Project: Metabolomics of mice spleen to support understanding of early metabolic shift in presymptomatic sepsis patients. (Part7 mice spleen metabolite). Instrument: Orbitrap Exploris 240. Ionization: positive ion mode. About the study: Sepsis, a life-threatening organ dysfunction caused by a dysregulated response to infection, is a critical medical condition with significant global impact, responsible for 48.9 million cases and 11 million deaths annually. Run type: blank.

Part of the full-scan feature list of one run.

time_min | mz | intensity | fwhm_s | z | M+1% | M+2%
5.90 | 149.003 | 1.6e4 | 21 | - | - | -
5.90 | 280.888 | 1.6e4 | 6 | - | - | -
5.92 | 269.159 | 3.8e5 | 4 | 1 | 10 | -
5.92 | 291.142 | 4.1e4 | 3 | - | - | -
5.92 | 209.128 | 2.7e4 | 4 | - | - | -
5.92 | 90.948 | 2.1e4 | 21 | - | - | -
5.92 | 146.974 | 2.0e4 | 22 | - | - | -
5.92 | 224.113 | 2.0e4 | 34 | - | - | -
5.93 | 270.155 | 1.5e5 | 3 | - | - | -
5.93 | 235.118 | 5.1e4 | 3 | - | - | -
5.93 | 391.285 | 1.7e4 | 5 | - | - | -
5.94 | 159.102 | 3.6e5 | 4 | - | - | -
5.94 | 258.170 | 2.1e5 | 3 | - | - | -
5.94 | 264.873 | 1.7e5 | 105 | - | - | -
5.94 | 71.049 | 7.9e4 | 4 | - | - | -
5.94 | 199.095 | 3.0e4 | 8 | - | - | -
5.94 | 125.107 | 2.5e4 | 26 | - | - | -
5.94 | 149.985 | 2.2e4 | 31 | - | - | -
5.94 | 190.988 | 2.0e4 | 6 | - | - | -
5.94 | 136.954 | 1.8e4 | 21 | - | - | -
5.95 | 95.060 | 6.9e4 | 6 | - | - | -
5.95 | 149.972 | 4.2e4 | 139 | - | - | -
5.95 | 115.039 | 2.2e4 | 6 | - | - | -
5.95 | 160.097 | 2.2e4 | 23 | - | - | -
5.95 | 93.070 | 2.1e4 | 11 | - | - | -
5.95 | 180.102 | 1.9e4 | 6 | - | - | -
5.95 | 281.248 | 1.9e4 | 12 | - | - | -
5.95 | 89.079 | 1.9e4 | 5 | - | - | -
5.95 | 108.044 | 1.8e4 | 4 | - | - | -
5.96 | 152.128 | 2.5e4 | 6 | - | - | -
5.96 | 466.818 | 2.1e4 | 5 | - | - | -
5.96 | 177.076 | 1.8e4 | 20 | - | - | -
5.98 | 344.228 | 3.5e5 | 3 | - | - | -
5.98 | 127.075 | 4.3e4 | 18 | - | - | -
5.98 | 129.055 | 2.6e4 | 7 | - | - | -
5.99 | 183.149 | 1.6e5 | 3 | - | - | -
5.99 | 165.112 | 1.3e5 | 4 | - | - | -
5.99 | 199.108 | 6.0e4 | 4 | - | - | -
5.99 | 224.123 | 5.7e4 | 9 | - | - | -
5.99 | 181.987 | 5.3e4 | 112 | - | - | -
